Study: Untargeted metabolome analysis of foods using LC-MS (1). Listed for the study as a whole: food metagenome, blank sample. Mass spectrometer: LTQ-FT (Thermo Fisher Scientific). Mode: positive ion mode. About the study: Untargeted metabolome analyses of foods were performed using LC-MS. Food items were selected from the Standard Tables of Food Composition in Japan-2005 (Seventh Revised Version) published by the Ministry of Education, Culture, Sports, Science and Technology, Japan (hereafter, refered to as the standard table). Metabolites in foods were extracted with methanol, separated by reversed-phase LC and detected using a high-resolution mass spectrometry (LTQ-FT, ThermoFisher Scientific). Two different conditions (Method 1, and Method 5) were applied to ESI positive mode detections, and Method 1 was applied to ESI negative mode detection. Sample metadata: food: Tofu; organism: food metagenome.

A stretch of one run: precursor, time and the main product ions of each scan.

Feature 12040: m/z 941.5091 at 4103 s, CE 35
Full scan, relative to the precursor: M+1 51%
372.929	11
419.228	9
421.438	14
439.493	56
564.200	23
597.307	12
615.129	100
750.072	17
794.956	13

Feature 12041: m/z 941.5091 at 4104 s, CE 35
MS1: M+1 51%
420.837	3
421.466	9
439.348	36
457.202	4
579.505	5
597.288	59
603.114	11
614.982	37
632.978	8
760.876	3
765.198	2
779.151	10
794.591	10
795.208	100
923.052	3

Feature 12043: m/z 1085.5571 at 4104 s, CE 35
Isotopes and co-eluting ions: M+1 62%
509.566	37
795.388	45
1075.065	100

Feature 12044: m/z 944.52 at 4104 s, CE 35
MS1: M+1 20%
635.063	51
657.243	100

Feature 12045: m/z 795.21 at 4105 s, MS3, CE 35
403.547	19
408.836	26
421.257	12
438.967	100
439.597	31
538.633	26
572.569	15
591.191	32
597.195	65
614.630	40
648.461	18

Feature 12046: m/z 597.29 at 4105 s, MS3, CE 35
211.048	41
227.212	22
244.942	11
245.562	30
267.229	26
283.538	7
353.288	57
421.322	100
439.649	36
523.174	22
555.707	23
561.649	33
579.431	51

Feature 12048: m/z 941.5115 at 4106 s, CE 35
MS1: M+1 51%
441.211	34
821.532	100

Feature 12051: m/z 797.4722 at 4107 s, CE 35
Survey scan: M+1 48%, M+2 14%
285.142	3
339.170	3
383.116	4
406.379	5
423.309	41
424.268	19
441.261	55
442.329	49
459.741	2
581.450	21
582.437	22
599.188	100
600.327	75
604.304	3
616.531	5
617.147	17
618.112	8
635.141	6

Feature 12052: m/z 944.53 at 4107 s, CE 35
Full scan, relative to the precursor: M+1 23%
263.806	30
653.873	53
757.460	100
795.970	42
902.186	79

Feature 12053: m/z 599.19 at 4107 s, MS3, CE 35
217.248	12
320.297	17
423.533	46
441.177	23
581.445	100

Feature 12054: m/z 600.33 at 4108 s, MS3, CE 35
201.253	13
203.378	19
221.866	36
271.472	30
285.259	30
302.560	35
315.268	15
332.393	23
378.012	17
419.295	57
423.589	17
441.496	37
442.379	46
518.708	15
540.416	15
563.676	28
581.364	24
582.498	100

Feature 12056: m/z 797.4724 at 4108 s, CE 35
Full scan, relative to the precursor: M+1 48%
405.361	6
423.313	46
424.386	13
441.271	45
442.396	18
581.422	20
582.352	5
599.317	100
600.317	32
617.115	17
618.097	8
635.200	3

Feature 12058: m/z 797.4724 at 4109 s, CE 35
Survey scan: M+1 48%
341.082	2
405.381	5
407.334	5
423.362	13
424.394	38
425.291	10
441.316	28
442.280	43
443.347	8
581.322	3
582.351	18
583.478	6
599.495	21
600.284	100
601.153	15
617.823	21
618.544	7
779.540	3

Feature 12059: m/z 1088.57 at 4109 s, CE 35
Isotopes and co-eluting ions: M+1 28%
1058.758	100

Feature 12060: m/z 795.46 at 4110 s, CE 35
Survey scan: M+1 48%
245.267	3
285.243	11
299.137	3
409.480	6
421.211	25
421.853	2
439.443	41
579.292	4
597.323	100

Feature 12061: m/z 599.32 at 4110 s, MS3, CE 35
189.113	3
203.245	4
211.306	3
243.303	4
253.155	4
261.351	3
287.171	6
351.119	5
365.212	11
395.169	4
405.425	27
411.457	6
423.387	28
441.429	27
463.935	4
489.681	5
557.639	5
581.426	100

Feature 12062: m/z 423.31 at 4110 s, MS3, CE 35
149.279	51
159.072	32
201.087	21
203.238	26
215.242	21
217.000	29
231.441	20
241.168	19
255.291	62
257.246	24
261.264	36
283.343	29
311.276	23
313.337	23
327.229	40
365.495	53
380.520	20
405.282	100

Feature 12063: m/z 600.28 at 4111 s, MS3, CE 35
175.328	42
192.124	57
229.060	58
258.164	35
280.938	71
322.940	57
382.363	42
424.468	33
546.784	76
563.370	26
582.420	100

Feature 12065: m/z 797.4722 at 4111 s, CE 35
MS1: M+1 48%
383.372	2
405.400	7
423.279	38
440.755	6
441.404	49
581.342	20
599.258	100
617.060	13

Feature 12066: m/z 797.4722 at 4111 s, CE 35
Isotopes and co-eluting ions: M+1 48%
383.334	4
405.398	6
423.350	42
424.485	5
441.272	49
442.218	11
458.670	3
581.398	18
582.364	4
599.346	100
600.304	15
617.157	21
618.078	3

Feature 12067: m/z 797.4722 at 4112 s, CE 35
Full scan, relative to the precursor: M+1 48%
229.071	3
405.312	7
406.394	5
423.371	26
424.385	23
425.343	21
441.287	33
442.302	41
443.303	40
582.741	21
583.617	12
599.289	28
600.311	67
601.358	100
617.220	6
618.276	13
619.224	22
637.193	4

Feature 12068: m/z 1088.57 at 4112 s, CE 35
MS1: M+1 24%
309.071	24
405.231	56
460.359	49
625.624	34
712.443	29
779.902	21
811.325	24
951.482	100
1053.102	90

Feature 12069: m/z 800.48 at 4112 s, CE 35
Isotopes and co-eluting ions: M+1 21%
337.394	8
340.684	8
424.411	100
425.512	35
426.228	18
441.221	21
442.325	87
443.312	49
444.319	23
462.252	12
583.377	30
599.352	15
600.412	87
601.383	84
602.359	76
619.281	19
620.140	33
782.196	9

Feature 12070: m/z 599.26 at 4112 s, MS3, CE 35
173.046	6
203.300	6
215.224	10
229.275	5
253.382	6
281.241	9
301.378	5
321.238	5
351.366	8
365.225	6
403.460	12
405.421	30
419.491	6
421.220	6
423.468	61
440.889	10
441.571	30
581.473	100

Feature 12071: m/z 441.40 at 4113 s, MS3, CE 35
162.962	4
176.967	3
203.247	4
243.361	2
247.022	6
257.266	3
260.665	3
261.431	7
274.941	6
283.300	5
287.220	3
295.654	2
301.308	4
369.564	3
383.545	4
405.496	12
411.516	7
423.468	100

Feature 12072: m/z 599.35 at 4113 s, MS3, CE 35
189.016	4
219.339	4
227.276	5
228.917	4
287.547	7
351.146	8
365.116	7
369.418	4
393.343	6
405.211	17
405.864	4
421.542	12
423.417	53
441.314	45
475.154	5
483.396	3
553.154	5
581.497	100

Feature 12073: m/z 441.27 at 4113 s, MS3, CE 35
139.055	8
159.153	6
188.714	4
203.031	7
215.325	6
217.374	8
247.108	6
255.276	7
275.405	8
301.335	8
349.412	5
381.546	6
383.441	7
393.390	11
405.525	11
411.427	4
422.978	11
423.583	100

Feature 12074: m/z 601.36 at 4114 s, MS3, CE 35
174.989	25
206.301	21
229.178	57
241.844	13
247.004	18
295.129	32
327.506	15
330.174	28
381.441	18
386.337	35
421.469	12
424.379	54
425.612	100
441.009	47
443.701	22
543.310	9
582.205	14
583.470	95

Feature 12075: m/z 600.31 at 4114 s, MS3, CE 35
229.495	6
231.391	34
262.398	8
396.253	11
406.345	13
420.605	20
424.615	12
426.630	23
434.163	6
440.858	4
459.674	18
528.537	15
581.542	10
582.669	100

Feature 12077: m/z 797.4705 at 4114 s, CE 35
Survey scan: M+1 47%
365.347	3
405.403	9
423.357	45
441.288	65
581.451	22
599.287	100
616.306	2
617.114	13

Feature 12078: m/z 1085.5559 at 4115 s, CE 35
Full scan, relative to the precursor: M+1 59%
566.148	18
761.776	100
881.801	46
1025.574	33
1065.077	42

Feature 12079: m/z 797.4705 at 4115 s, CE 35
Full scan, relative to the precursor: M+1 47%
245.120	4
321.183	3
423.282	31
424.489	21
425.466	30
441.439	17
442.330	27
443.297	25
460.885	3
582.040	9
583.311	17
599.575	19
600.335	19
601.286	100
618.223	5
619.212	6
636.302	3
763.324	4

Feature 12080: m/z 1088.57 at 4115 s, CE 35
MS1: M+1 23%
492.031	73
1076.333	100

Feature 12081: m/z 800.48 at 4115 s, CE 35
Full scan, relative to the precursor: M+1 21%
363.292	17
423.315	21
424.513	67
425.451	23
426.401	34
441.741	25
442.656	31
443.333	36
444.420	40
582.436	18
583.498	15
584.592	17
599.672	23
600.431	66
601.407	70
602.291	100
619.182	13
620.114	23

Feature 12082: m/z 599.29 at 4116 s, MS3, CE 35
239.050	3
247.126	4
255.008	3
271.046	3
281.272	3
351.161	9
365.276	3
377.306	4
379.286	4
403.349	3
405.433	16
423.455	46
441.334	35
487.408	3
523.667	3
545.328	3
563.422	3
581.481	100

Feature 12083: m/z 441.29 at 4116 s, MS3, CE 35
177.156	4
189.221	3
195.212	3
203.176	3
217.114	6
219.149	4
229.298	3
233.230	5
243.349	5
261.354	6
273.413	4
283.094	3
287.289	4
299.266	3
301.155	3
383.468	5
405.501	9
423.370	100

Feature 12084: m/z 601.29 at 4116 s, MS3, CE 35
176.891	21
352.969	12
365.195	4
380.535	10
385.399	5
406.591	10
407.428	12
423.394	4
424.356	6
425.198	9
442.119	11
443.471	8
582.605	10
583.448	100

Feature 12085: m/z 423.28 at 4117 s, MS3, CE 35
147.087	40
163.398	36
203.051	29
243.185	100
270.934	22
277.686	44
328.932	49
405.230	46

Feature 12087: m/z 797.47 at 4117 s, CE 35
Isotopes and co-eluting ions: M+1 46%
365.189	2
405.432	7
423.302	42
441.371	55
581.350	24
599.308	100
617.160	14

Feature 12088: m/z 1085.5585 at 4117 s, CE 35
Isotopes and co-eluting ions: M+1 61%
518.820	57
638.287	17
1067.735	100

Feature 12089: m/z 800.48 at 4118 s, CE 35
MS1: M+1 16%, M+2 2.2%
386.076	11
423.305	31
426.709	20
441.484	32
442.222	60
443.447	21
444.204	40
574.475	11
582.501	15
584.428	47
599.606	38
600.466	28
601.592	81
602.486	100
620.268	27
636.742	17
698.317	12
782.055	16

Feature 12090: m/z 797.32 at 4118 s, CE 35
383.219	2
405.390	8
423.374	42
441.330	53
581.433	17
599.289	100
617.021	15

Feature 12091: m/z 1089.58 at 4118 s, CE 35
445.174	100
478.464	41
558.299	80
751.492	86

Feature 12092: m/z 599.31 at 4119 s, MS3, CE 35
200.986	4
215.117	9
231.115	5
281.453	4
351.229	18
363.435	4
365.109	4
383.397	5
405.425	36
411.340	5
419.465	5
421.398	8
423.471	76
439.397	5
441.335	41
524.311	5
541.301	4
581.382	100

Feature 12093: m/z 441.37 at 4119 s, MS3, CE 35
177.306	4
187.197	3
201.121	4
217.210	5
227.259	4
229.266	3
233.248	4
247.210	3
273.281	3
285.230	4
287.482	4
301.292	6
365.362	3
381.478	9
383.446	7
405.328	14
411.375	5
423.452	100

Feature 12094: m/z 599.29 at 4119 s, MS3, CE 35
189.171	5
227.153	4
229.249	6
243.198	4
281.189	4
283.422	5
323.495	4
351.288	11
377.495	5
379.100	7
381.260	6
405.422	31
421.298	7
423.342	100
441.376	45
485.598	5
563.484	6
581.535	94

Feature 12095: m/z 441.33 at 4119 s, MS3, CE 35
158.924	4
169.165	4
189.061	4
195.159	5
207.357	8
233.089	5
245.548	6
247.225	8
255.230	6
273.250	4
281.198	4
283.502	5
287.409	5
295.452	5
383.457	11
405.412	8
411.555	4
423.311	100

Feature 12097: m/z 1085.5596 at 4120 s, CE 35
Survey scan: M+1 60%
313.000	30
417.697	33
493.417	25
856.755	73
1085.553	100

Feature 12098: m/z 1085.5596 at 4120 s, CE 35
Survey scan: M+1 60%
405.370	12
423.337	49
441.309	5
500.946	3
549.105	8
566.940	51
580.846	5
581.464	44
585.012	14
599.395	16
616.975	3
617.638	3
725.186	100
743.075	38
760.945	10
923.174	46
1067.777	2

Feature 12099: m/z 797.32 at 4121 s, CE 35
405.334	8
423.421	37
441.363	54
581.453	16
599.336	100
617.176	13
635.163	2

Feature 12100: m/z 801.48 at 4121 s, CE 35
244.244	11
249.238	18
343.257	10
394.915	24
408.742	14
424.303	41
425.467	20
442.281	32
443.436	52
444.343	31
583.648	22
585.275	11
600.174	69
601.296	40
602.424	18
603.372	100
619.325	36
620.737	20

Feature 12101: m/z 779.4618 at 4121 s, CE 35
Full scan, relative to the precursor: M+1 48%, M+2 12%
417.924	59
423.501	20
441.038	59
556.435	27
580.979	100
600.358	65

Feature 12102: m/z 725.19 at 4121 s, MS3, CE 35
559.029	17
581.494	100

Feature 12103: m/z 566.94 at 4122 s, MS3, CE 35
176.835	100
319.240	53
548.544	28
549.468	20

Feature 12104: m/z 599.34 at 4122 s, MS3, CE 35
189.139	4
217.365	5
227.100	4
229.132	7
243.250	5
347.250	4
351.030	10
365.328	4
379.311	6
381.350	5
383.492	4
393.338	4
405.234	30
419.330	4
423.396	49
425.380	5
441.341	41
581.475	100

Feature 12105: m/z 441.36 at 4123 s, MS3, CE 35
163.276	4
164.849	3
191.250	2
193.069	6
194.952	6
207.278	6
217.199	2
221.053	3
233.309	5
255.182	2
261.356	3
269.273	5
281.273	2
299.212	3
301.288	6
383.234	5
405.463	6
423.433	100

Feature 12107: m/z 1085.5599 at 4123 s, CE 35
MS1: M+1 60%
405.375	4
423.270	41
500.939	3
508.835	2
549.168	9
566.212	4
567.178	30
581.394	44
584.801	10
585.519	3
599.197	10
725.178	100
743.066	30
747.151	3
760.994	14
905.154	2
922.666	6
923.303	35

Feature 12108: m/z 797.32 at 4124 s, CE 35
351.064	3
365.201	3
405.399	7
423.338	48
441.255	63
581.334	23
599.286	100
617.033	12
635.123	2

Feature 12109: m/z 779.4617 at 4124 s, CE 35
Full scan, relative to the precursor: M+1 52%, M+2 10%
423.252	100
581.641	77
599.626	89

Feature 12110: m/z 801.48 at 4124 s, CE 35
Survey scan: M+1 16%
275.054	12
423.447	7
425.495	11
441.337	21
442.372	17
443.251	41
444.964	12
461.805	7
567.086	8
584.650	10
600.038	12
601.294	32
603.227	100
603.849	7
619.319	12
638.075	13
639.651	9
713.311	17
